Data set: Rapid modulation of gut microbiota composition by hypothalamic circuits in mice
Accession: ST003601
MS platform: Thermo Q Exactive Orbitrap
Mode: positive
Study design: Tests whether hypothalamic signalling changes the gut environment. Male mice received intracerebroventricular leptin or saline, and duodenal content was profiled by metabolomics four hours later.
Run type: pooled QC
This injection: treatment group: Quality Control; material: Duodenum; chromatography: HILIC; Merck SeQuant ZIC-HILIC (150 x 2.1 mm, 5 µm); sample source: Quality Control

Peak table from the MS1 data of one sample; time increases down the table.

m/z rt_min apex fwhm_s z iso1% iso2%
213.1233 11.17 1.2e6 13 - - -
111.0917 11.17 5.3e5 25 - - -
124.0726 11.17 4.1e5 19 - - -
239.1025 11.17 3.6e5 9 - - -
107.0655 11.17 3.3e5 19 - - -
78.0672 11.17 2.3e5 16 - - -
201.1233 11.17 1.6e5 32 - - -
89.0709 11.17 1.5e5 144 - - -
243.1701 11.17 9.7e4 32 - - -
786.5987 11.17 9.4e4 51 - - -
75.0635 11.17 8.0e4 28 - - -
374.2028 11.17 7.1e4 29 - - -
90.0319 11.22 9.5e5 13 - - -
90.0502 11.22 5.3e5 22 - - -
83.0405 11.22 2.2e5 19 - - -
160.0968 11.22 2.0e5 22 - - -
120.0309 11.22 9.6e4 16 - - -
181.0970 11.22 7.4e4 45 - - -
110.0546 11.22 6.9e4 38 - - -
264.1429 11.28 1.3e6 12 - - -
87.0786 11.28 8.7e5 9 - - -
83.0581 11.28 3.9e5 28 - - -
115.0502 11.28 2.5e5 9 - - -
388.2537 11.28 9.4e4 35 - - -
92.0369 11.28 8.5e4 105 - - -
377.3240 11.28 7.8e4 153 - - -
247.0575 11.33 1.2e6 13 - - -
175.1074 11.33 3.4e5 25 - - -
205.0971 11.33 1.8e5 61 - - -
141.1023 11.33 1.6e5 89 - - -
245.1355 11.38 3.5e5 19 - - -
407.2282 11.38 2.2e5 22 - - -
96.0574 11.38 7.6e4 209 - - -
81.0643 11.38 6.9e4 109 - - -
92.0165 11.43 3.7e5 13 - - -
188.1281 11.43 2.5e5 19 - - -
156.9637 11.43 1.9e5 26 - - -
122.0634 11.49 6.2e5 13 - - -
100.1121 11.49 8.5e4 13 - - -
72.0809 11.54 8.7e5 97 - - -
